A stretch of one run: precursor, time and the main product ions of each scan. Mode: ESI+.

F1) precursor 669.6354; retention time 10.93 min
#Ion m/z,Intensity [%]
147.1171,2.3
161.1323,2.5
369.3502,63.7
370.3539,100.0
371.3573,9.2
372.3616,4.7
478.3877,22.5
669.6301,28.7

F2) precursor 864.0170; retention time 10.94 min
#Ion m/z,Intensity [%]
161.1320,2.4
369.3503,65.2
370.3534,100.0
371.3565,7.9
372.3600,3.5
478.3858,6.5
563.5387,5.2
564.5380,10.2
589.5544,4.0
590.5550,9.7
652.6008,2.1
669.6291,32.8
846.7897,2.7

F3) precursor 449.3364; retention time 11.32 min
#Ion m/z,Intensity [%]
59.0625,10.6
149.0228,21.4
167.0324,5.2
191.0668,3.1
209.0807,4.2
279.1612,6.6
301.1398,7.0
391.2845,19.3
413.2643,100.0

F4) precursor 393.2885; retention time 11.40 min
#Ion m/z,Intensity [%]
149.0229,100.0
150.0259,45.8
151.0282,32.9
167.0335,8.0
168.0365,9.1
169.0382,9.7
177.0063,13.1
177.0430,24.2
195.0154,45.9
195.0539,27.5
219.0557,35.8
219.0886,14.0
237.0634,20.8
237.1024,10.9
279.0934,68.8
279.1496,10.4
280.1546,9.5
393.2903,7.9

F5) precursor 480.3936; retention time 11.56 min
#Ion m/z,Intensity [%]
88.1129,10.9
89.1175,3.8
301.1412,4.3
391.2823,4.5
413.2645,62.5
478.3862,100.0
480.3916,9.1

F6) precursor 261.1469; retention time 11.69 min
#Ion m/z,Intensity [%]
116.9851,44.7
158.0103,69.2
159.0135,48.6
159.0500,41.7
176.0290,43.8
177.0103,65.9
177.0438,51.3
177.0738,44.0
178.0600,40.4
195.0142,84.6
195.0535,100.0
196.0240,46.3
196.0574,42.4
196.0659,38.5
201.0336,39.0
201.0609,74.2
220.0969,69.4
237.0652,50.9

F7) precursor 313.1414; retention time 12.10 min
#Ion m/z,Intensity [%]
62.9834,4.9
91.0559,14.6
121.0262,2.1
144.9841,9.8
149.0234,100.0
167.0311,3.7
191.0691,5.0
205.0847,24.7
209.0811,11.8
212.1382,3.1
222.1169,2.1
226.9865,26.7
231.0557,5.5
296.1953,4.5
313.1425,25.9

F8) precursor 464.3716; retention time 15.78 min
#Ion m/z,Intensity [%]
74.0978,50.4
88.1143,2.3
149.0235,17.7
167.0337,5.2
167.0556,2.1
171.1373,14.3
447.3396,3.4
464.3697,100.0

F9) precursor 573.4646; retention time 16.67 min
#Ion m/z,Intensity [%]
59.0629,68.2
412.3474,5.0
573.4616,100.0

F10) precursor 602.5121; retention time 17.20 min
#Ion m/z,Intensity [%]
88.1138,30.3
212.1173,51.9
483.3662,1.9
602.5143,100.0

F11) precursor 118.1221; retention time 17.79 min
#Ion m/z,Intensity [%]
58.0677,100.0
59.0752,20.9
72.0821,22.3
76.0775,4.3
86.0979,12.3
101.1195,3.4
118.1229,44.4

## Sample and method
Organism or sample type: Homo sapiens
Study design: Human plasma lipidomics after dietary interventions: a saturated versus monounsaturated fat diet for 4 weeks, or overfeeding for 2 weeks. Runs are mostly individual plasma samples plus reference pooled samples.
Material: plasma
Project: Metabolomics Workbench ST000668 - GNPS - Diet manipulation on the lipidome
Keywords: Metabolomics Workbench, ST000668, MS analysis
